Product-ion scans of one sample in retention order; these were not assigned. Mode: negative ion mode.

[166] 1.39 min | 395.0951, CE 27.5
91.9736	10
215.0335	100
218.7662	6
283.0809	9
350.2576	7

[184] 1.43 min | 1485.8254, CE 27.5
128.4586	92
133.7773	100
180.3621	93
317.0873	100
498.3482	91

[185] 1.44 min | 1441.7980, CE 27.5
154.1430	78
171.1635	78
312.7251	91
554.6842	88
631.2399	91
803.2061	92
820.7187	87
892.0458	100

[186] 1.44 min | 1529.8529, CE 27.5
149.2713	94
158.1825	91
171.2563	94
179.9921	100
180.0084	94
216.5734	92
261.5092	93
261.7592	98
276.3172	98
291.6283	99

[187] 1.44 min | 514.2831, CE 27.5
54.0839	3
63.9191	2
64.9497	2
91.9747	10
118.0867	3
494.4431	3
514.2849	100

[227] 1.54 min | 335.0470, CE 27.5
88.0100	3
154.0133	5
154.0629	4
179.0825	4
209.0550	15
219.0724	4
223.0701	6
237.0471	4
249.0463	7
273.1859	4
277.0417	9
291.0579	84
307.0517	5
335.0474	100

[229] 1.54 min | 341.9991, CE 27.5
53.9111	14
91.9755	26
101.9262	22
243.9993	21
254.0208	20
298.0082	100
342.0005	75

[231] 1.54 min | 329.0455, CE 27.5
96.9936	8
155.0157	12
171.1038	9
175.0216	10
199.1346	10
201.1138	12
214.0042	32
231.0123	14
267.0303	10
283.0248	29
285.0409	11
301.0355	100
309.0410	9
311.0199	72

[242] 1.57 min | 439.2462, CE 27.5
50.4494	56
74.3508	59
75.1397	63
78.9279	66
91.9757	100
95.2335	70
109.1348	68
322.4706	85
338.5539	74

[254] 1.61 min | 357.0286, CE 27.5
91.9764	4
99.9990	3
130.0877	2
245.0521	8
273.9932	4
276.0080	3
285.0443	5
289.0414	4
329.0346	7
339.9591	3
357.0293	100

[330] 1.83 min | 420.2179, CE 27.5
61.0021	45
87.1189	57
89.9465	48
91.9722	56
91.9771	100
147.8474	59
153.8813	56
300.1283	58

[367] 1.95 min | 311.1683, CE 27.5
63.9598	1
91.9760	2
171.1039	1
197.0282	1
232.1740	1
275.9307	1
293.2130	5
311.1689	100

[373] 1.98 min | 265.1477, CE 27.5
96.9611	16
265.1481	100

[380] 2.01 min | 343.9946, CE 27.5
87.9259	4
103.9216	21
104.9294	10
158.9636	11
167.9636	4
203.9606	4
212.0264	5
227.9846	17
245.9944	16
256.0155	50
271.9737	7
274.0261	8
300.0052	100
343.9952	57

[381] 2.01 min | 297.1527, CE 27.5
91.9758	1
183.0124	2
279.1969	1
297.1531	100

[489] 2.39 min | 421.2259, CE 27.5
67.9627	2
80.9657	100
91.9755	4
421.2263	27

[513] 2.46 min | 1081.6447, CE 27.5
91.9736	9
177.0051	7
197.9786	6
222.9243	6
242.0794	7
253.2177	74
259.2421	7
303.2333	100
342.1042	7
478.2946	64
528.3100	43
576.5894	8
732.4213	8
989.8140	7

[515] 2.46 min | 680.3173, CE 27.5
91.9744	100
112.9879	33
138.0180	28
208.0664	29
344.2821	29
635.0346	32

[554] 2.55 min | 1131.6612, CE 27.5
91.9741	2
168.0445	2
224.0696	11
242.0802	4
259.2430	5
279.2324	6
283.2436	2
303.2329	100
327.2325	3
504.3109	4
528.2272	2
528.3097	70
528.3917	2
552.3076	5

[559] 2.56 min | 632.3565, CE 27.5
89.0251	100
91.9735	6
112.9873	2
172.2004	1
183.0584	1
224.0702	2
259.2429	1
303.2328	16
388.0365	1
528.3107	5
553.1144	1

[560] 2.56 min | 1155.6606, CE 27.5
91.9713	18
91.9775	67
224.0701	31
242.7454	16
283.2440	27
303.2330	100
327.2328	67
528.3086	82
532.8337	17
552.3090	70
737.3569	19
737.4958	16
848.0857	19
900.6990	19

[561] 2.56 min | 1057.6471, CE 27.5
84.0442	8
91.9741	46
94.0394	8
149.0137	8
253.2173	60
275.8432	10
279.2325	100
318.8577	9
478.2915	64
504.3087	63

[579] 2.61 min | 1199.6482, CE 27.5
112.9872	100
115.0563	30
330.2161	28
343.2365	34
678.7800	48
820.1342	33
942.0607	32

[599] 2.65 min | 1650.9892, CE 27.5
130.7104	12
146.1256	13
199.4054	14
211.7143	14
224.0707	23
238.6580	15
278.6361	15
279.2328	58
303.2345	86
480.8804	21
504.3092	68
513.4577	18
528.3105	100
1160.3981	21

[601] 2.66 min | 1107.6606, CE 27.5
91.9771	3
168.0443	3
205.1965	2
224.0699	19
226.2055	1
242.0810	5
257.9727	2
259.2425	7
279.2328	100
303.2329	100
308.9160	1
504.3098	79
528.2279	2
528.3096	84

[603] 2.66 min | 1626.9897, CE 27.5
135.1983	2
153.0653	2
154.0174	2
168.8634	2
216.5371	2
224.0702	9
259.2425	3
279.2330	74
303.2329	37
504.3099	100
528.3090	50
1149.7515	4

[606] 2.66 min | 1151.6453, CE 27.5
89.0252	9
91.9746	30
94.1235	4
112.9872	100
184.2341	4
224.0699	5
279.2336	20
504.3111	15

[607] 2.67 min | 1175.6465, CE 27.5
91.9740	35
112.9873	100
133.1520	12
528.3035	13

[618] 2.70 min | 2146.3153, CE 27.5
180.6587	7
194.1924	7
232.4205	8
237.3524	7
279.2331	74
303.2331	21
306.8463	9
427.6709	10
504.3110	100
505.3145	12
528.3125	42
743.7319	12
767.9244	11
1567.0688	14

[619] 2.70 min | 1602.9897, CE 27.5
132.1037	1
224.0699	6
242.0802	2
279.2021	3
279.2331	76
301.6230	2
504.3101	100

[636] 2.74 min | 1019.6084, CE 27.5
74.9240	6
91.9732	10
125.8531	8
196.0390	13
214.0509	8
259.2421	14
279.2326	24
303.2330	100
359.0364	8
373.1103	7
419.7872	7
500.2805	31

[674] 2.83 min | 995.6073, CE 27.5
91.9740	71
157.8579	72
279.2344	100
303.2347	72
323.1755	67
695.1300	81
784.9270	85

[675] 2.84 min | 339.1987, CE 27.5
68.9976	2
69.0338	2
91.9737	3
100.9359	2
101.1198	2
183.0130	2
223.9248	2
339.2001	100

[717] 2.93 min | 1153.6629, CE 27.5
89.0247	10
91.9737	43
91.9798	16
102.0433	7
112.9870	100
131.0197	9
163.8065	8
179.7840	8
255.2331	12
530.3279	10
879.3681	9

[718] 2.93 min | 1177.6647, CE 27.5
91.9758	70
112.9871	100
253.8419	25
259.8367	24
263.2397	24
282.2944	27
324.2913	25
333.7156	21
339.8576	22
347.2799	22
470.2414	29
526.5554	27
550.0450	30

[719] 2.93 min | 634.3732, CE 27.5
89.0251	100
91.9724	3
91.9772	7
194.2445	3
305.2485	17
312.1642	3
469.7657	3
520.2189	3
530.3256	6
545.2166	3
564.7449	4

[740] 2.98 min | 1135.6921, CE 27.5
89.1263	7
91.9749	28
164.0328	8
281.2492	23
305.2485	100
329.2517	15
530.3257	80
599.2227	9
663.4372	10
762.6202	10
917.1633	9
1031.4700	9
1076.6024	9
1115.5505	10

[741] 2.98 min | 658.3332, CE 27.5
89.0251	100
91.9748	40
112.9869	29
154.0611	13
257.9667	18

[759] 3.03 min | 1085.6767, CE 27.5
91.9753	15
194.0411	3
221.9432	3
224.0706	15
242.0807	6
255.2329	70
281.2505	4
305.2486	100
480.3098	71
530.3253	71
976.2476	4

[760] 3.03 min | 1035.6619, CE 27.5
224.0696	6
242.0804	2
255.2332	100
480.3097	100

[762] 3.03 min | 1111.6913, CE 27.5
91.9754	31
117.1543	11
204.7844	11
255.2335	14
281.2491	100
305.2492	76
426.1456	12
470.7950	11
492.7159	11
503.8598	11
506.3236	51
530.3225	63
547.8124	12

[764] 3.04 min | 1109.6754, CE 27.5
91.8637	15
91.9764	91
224.0706	29
255.2324	95
285.2594	20
329.2491	100
380.2232	18
480.3096	88
525.4124	16
554.3218	80
635.7609	18
748.6001	21

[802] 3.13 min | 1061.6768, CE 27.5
91.9757	6
224.0704	6
242.0800	4
255.2055	1
255.2334	53
255.2607	2
281.2487	100
480.2374	1
480.3100	55
506.3251	44

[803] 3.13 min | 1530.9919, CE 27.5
224.0699	7
242.0816	1
255.2334	85
255.2610	2
256.2371	20
480.3099	100
481.3134	37
540.3316	2
673.3801	1

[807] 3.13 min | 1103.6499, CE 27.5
91.9766	19
112.9871	100
255.2339	16
480.3102	14
989.0681	5
999.0918	4

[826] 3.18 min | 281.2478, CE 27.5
91.9729	1
281.2487	100

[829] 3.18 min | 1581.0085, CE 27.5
114.6141	8
166.5336	8
255.2330	53
262.0394	10
305.2487	29
480.3104	100
499.6599	13
525.7902	13
530.3257	33
724.2599	15
1336.3945	17

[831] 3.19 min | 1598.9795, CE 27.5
112.9867	100
117.5036	34
175.6366	42
184.5906	44
189.3568	46
193.2641	46
294.8336	60
316.6531	57
506.3240	57
623.4216	77
655.9228	65

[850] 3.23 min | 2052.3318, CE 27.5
168.5370	33
203.4896	37
255.2344	100
402.2869	48
480.3098	98
512.4537	52
1388.9150	73
1898.4504	66

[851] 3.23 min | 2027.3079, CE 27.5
176.4158	67
323.4410	67
617.9574	83
1687.3093	100
1842.2227	95

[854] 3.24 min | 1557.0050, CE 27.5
123.7037	5
138.0795	4
141.1063	6
146.2253	5
155.7042	6
255.2326	61
281.2478	41
368.0367	7
377.9268	9
419.0757	8
443.3714	8
480.3102	100
506.3266	52
970.9294	8

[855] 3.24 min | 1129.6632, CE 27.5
88.9341	8
91.9721	17
91.9781	20
112.9869	100
255.0643	10
281.2491	12
506.3245	14
679.3244	10

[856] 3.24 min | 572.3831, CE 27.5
56.9314	2
91.9713	3
91.9775	15
126.1295	2
129.9612	2
198.0392	1
224.0700	9
242.0801	3
287.2537	4
287.2864	100
287.3195	2
512.3632	32

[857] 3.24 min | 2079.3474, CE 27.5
178.9295	8
255.2334	49
256.2388	9
281.2480	58
446.0331	10
480.3105	97
506.3254	100
507.3328	18
580.9573	11
750.8618	14
870.8955	12
914.8204	12

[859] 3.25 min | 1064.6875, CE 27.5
91.9746	100
187.8635	20
255.2328	50
256.2373	36
281.2494	45
282.2520	59
480.3101	31
481.3142	61
482.3156	55
506.3279	23
507.3313	48
508.3336	46
603.0611	21

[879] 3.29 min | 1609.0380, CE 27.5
224.0700	5
242.0805	2
281.2488	77
506.3254	100

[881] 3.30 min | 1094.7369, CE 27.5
91.9767	5
158.8315	3
224.0698	17
224.2708	4
242.0834	3
281.2176	6
281.2487	100
288.2926	99
288.3249	5
336.2790	3
506.3253	96
513.3697	99
546.6453	3
885.0407	3

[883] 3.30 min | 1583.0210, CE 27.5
224.0701	10
255.2332	32
265.3942	4
270.4044	4
281.2488	72
367.5056	6
393.5811	4
404.8925	4
458.1856	4
480.3097	52
506.3250	100
580.4388	5
703.4467	5
1086.8655	7

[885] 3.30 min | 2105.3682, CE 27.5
180.1259	3
224.0695	5
233.3141	3
238.7674	3
255.2326	13
281.2487	46
306.5553	3
349.0462	4
423.8954	4
480.3082	28
506.3250	100
507.3294	14
559.2872	6
598.9023	4

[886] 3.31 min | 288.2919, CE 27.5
51.2702	3
56.6752	3
62.3808	3
67.1634	3
71.6336	4
91.9759	11
157.4646	4
251.7323	4
288.2926	100

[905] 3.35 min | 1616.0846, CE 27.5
133.1895	13
205.2881	15
216.3491	16
281.2499	82
288.2922	37
506.3255	100
513.3696	74

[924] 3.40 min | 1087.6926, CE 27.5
91.9751	6
224.0699	9
242.0802	2
281.2487	97
367.9977	1
448.4323	1
506.3254	100
532.3464	1

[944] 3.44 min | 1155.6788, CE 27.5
91.9729	60
91.9791	24
94.8850	12
112.9872	100
166.9536	17
226.0939	13
506.3227	26
785.4144	18

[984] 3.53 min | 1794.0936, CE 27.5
315.7634	73
325.4936	73
396.7052	75
728.5736	100

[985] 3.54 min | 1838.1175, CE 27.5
155.6267	58
170.9606	60
179.3441	49
216.6456	60
226.3419	61
362.1433	77
417.3387	75
433.6764	88
482.1049	77
564.8506	94
753.1348	100
765.4044	93
767.0707	94
1425.9763	95

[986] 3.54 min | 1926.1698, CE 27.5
166.2669	53
224.1987	73
276.9663	72
281.2800	79
283.8796	73
291.7559	68
350.3839	79
381.2242	78
558.1706	100

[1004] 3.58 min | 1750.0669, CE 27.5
174.9065	56
192.6812	70
232.5241	65
242.1832	70
281.2549	83
459.5385	100
771.7557	96
887.0815	93

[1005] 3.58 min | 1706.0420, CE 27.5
133.6375	48
153.6739	54
176.9798	65
196.4693	74
252.9595	72
285.9207	73
362.8741	91
1448.9778	100

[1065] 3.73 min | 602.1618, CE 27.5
78.0340	36
91.9723	40
91.9771	100
130.1684	47
167.1835	47
285.2760	43
335.2257	51
434.5056	51

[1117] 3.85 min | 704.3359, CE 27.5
91.9732	64
92.9515	34
112.9870	100
132.9191	39
263.2954	31

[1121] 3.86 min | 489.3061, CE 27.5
59.0133	9
67.9865	11
91.9766	26
283.1104	100
295.2658	12

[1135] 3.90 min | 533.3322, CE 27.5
89.0252	44
91.9746	100
337.6546	36

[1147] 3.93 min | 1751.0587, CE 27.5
130.7046	34
146.5750	41
178.1714	43
180.9742	41
228.4166	50
508.3420	100
669.6134	78

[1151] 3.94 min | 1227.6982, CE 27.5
91.9753	13
112.9870	100
129.0414	3
180.9747	5
308.0721	3
405.0933	4
508.3425	9
672.8103	4
755.1641	4
1064.7635	4
1149.0527	4
1167.6212	5

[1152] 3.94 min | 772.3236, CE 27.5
91.9773	100
94.8599	28
112.9873	35
128.0879	29
190.8600	32
191.9311	33
213.0468	32
425.1250	31
429.8311	36

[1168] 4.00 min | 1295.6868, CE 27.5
91.9754	100
101.0563	15
109.0274	13
112.9870	60
134.9757	16
147.0809	17
169.9887	19
221.1449	15
316.1034	16
396.0865	19
544.5129	20
626.9610	17
636.1929	22

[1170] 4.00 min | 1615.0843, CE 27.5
224.0696	5
242.0802	1
283.2643	68
283.2972	1
508.3410	100

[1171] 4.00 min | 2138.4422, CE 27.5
224.0701	4
242.0806	2
283.2643	55
284.2678	5
437.2698	1
508.3410	100
509.3448	14
568.3613	2
1301.7761	1

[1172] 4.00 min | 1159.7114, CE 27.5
91.9711	4
91.9775	13
112.9871	100
167.8501	2
283.2651	13
389.0037	2
396.0657	2
410.7682	2
411.3594	2
508.3417	15
620.9565	2

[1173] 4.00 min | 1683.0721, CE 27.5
132.0491	8
143.7440	9
153.3110	8
167.3582	9
194.8854	9
209.9174	10
279.3510	11
283.2644	73
508.3416	100
531.3378	15

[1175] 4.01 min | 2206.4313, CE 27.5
152.0758	3
175.5198	4
182.5436	4
199.3462	4
208.5573	4
235.5605	4
283.2650	58
338.6142	4
351.5913	5
354.4546	4
508.3413	100
509.3440	11
1025.5898	6

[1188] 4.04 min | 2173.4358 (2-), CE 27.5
300.2603	10
387.2258	12
402.4976	12
461.1306	15
508.3402	100
511.9898	10
568.3592	15
2371.4841	15

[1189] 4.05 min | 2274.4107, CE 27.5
162.9253	19
215.5073	22
246.0220	22
257.7883	20
283.2652	62
442.1154	30
508.3406	100
545.3347	27
548.4892	29
726.0391	34
1193.1365	29
1630.9537	36

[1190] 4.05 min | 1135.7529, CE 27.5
89.0249	100
91.9780	28
226.8043	16
283.2659	26
335.3416	15
508.3387	31
554.5685	15
631.7172	16
918.7095	17

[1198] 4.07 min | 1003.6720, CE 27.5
91.9765	7
196.0390	10
214.0495	2
283.2643	100
480.3090	44
480.4161	2
656.1414	1

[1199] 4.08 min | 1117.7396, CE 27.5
91.9722	32
91.9786	28
99.0171	8
224.0698	15
264.7363	7
283.2646	73
309.2794	83
508.3403	100
534.3578	83
701.3605	9
752.4720	8

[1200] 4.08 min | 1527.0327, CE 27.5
140.0740	5
177.3492	5
196.0383	6
202.5370	6
251.6967	7
283.2641	100
360.3650	7
463.3923	8
480.3100	82
726.9138	6
971.6094	8
1367.0775	7

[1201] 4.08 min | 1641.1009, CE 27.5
193.6398	19
283.2643	73
309.2783	41
352.7715	21
378.7181	21
508.3399	100
534.3565	48
562.8331	25
681.1262	25
685.4482	25
756.4022	27
793.0032	25
967.7757	33
1226.8365	34

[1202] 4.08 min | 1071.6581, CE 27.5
80.0086	6
91.9739	35
196.0368	7
249.0134	8
283.2644	89
316.0777	7
345.7130	8
480.3092	100
798.9720	8

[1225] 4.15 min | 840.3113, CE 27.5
91.9722	100
91.9777	71
112.9874	88
183.2251	42
195.1721	48
207.8983	45
363.9171	57

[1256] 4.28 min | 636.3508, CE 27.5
91.9748	100
112.9875	42
432.7216	30
455.2138	31
554.8670	32

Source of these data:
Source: Mus musculus
Instrument: Thermo Q Exactive Orbitrap
Study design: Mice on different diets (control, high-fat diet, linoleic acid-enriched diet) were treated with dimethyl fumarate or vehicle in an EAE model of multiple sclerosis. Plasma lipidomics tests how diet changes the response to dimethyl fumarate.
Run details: treatment: dimethyl fumarate; medium: linoleic acid-enriched diet; material: blood plasma; diet: LA; sample source: Plasma
Project: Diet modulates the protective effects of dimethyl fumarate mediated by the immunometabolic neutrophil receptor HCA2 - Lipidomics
